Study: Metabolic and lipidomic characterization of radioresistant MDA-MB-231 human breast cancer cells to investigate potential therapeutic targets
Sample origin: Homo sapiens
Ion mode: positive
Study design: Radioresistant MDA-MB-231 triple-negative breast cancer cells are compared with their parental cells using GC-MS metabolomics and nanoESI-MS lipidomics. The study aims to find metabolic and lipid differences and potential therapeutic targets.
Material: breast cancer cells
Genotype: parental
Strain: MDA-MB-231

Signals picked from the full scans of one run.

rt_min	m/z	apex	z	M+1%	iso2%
1.33	612.5	1.9e4	-	-	-
1.33	796.8	2.5e4	-	-	-
1.33	795.8	2.2e4	-	-	-
1.33	809.1	2.1e4	-	-	-
1.33	768.5	3.0e4	-	-	-
1.33	783.6	2.6e4	-	-	-
1.33	721.4	2.6e4	-	-	-
1.33	704.7	2.3e4	-	-	-
1.33	774.3	2.3e4	-	-	-
1.33	811.6	2.3e4	-	-	-
1.33	1169.3	2.2e4	-	-	-
1.33	1169.3	2.0e4	-	-	-
1.33	1041.5	1.7e4	-	-	-
1.33	781.6	1.6e4	-	-	-
1.33	1038.2	1.6e4	-	-	-
1.34	790.2	2.6e4	1	64	-
1.34	593.3	2.2e4	-	-	-
1.34	705.4	2.0e4	-	-	-
1.34	932.4	1.9e4	-	-	-
1.34	1070.5	1.7e4	-	-	-
1.34	687.8	1.7e4	-	-	-
1.34	641.2	1.6e4	-	-	-
1.34	895.9	2.7e4	-	-	-
1.34	585.2	2.6e4	-	-	-
1.34	783.6	2.5e4	-	-	-
1.34	944.0	2.1e4	-	-	-
1.34	984.7	1.8e4	-	-	-
1.34	596.3	1.7e4	-	-	-
1.34	1085.4	1.6e4	1	68	-
1.34	565.2	1.6e4	-	-	-
1.34	895.3	3.0e4	-	-	-
1.34	600.5	2.0e4	-	-	-
1.34	1043.6	2.0e4	-	-	-
1.34	684.3	2.2e4	-	-	-
1.34	821.5	1.7e4	-	-	-
1.34	614.4	1.6e4	-	-	-
1.34	610.0	3.0e4	-	-	-
1.34	816.7	2.8e4	-	-	-
1.34	577.8	2.4e4	-	-	-
1.34	797.2	2.4e4	1	80	-
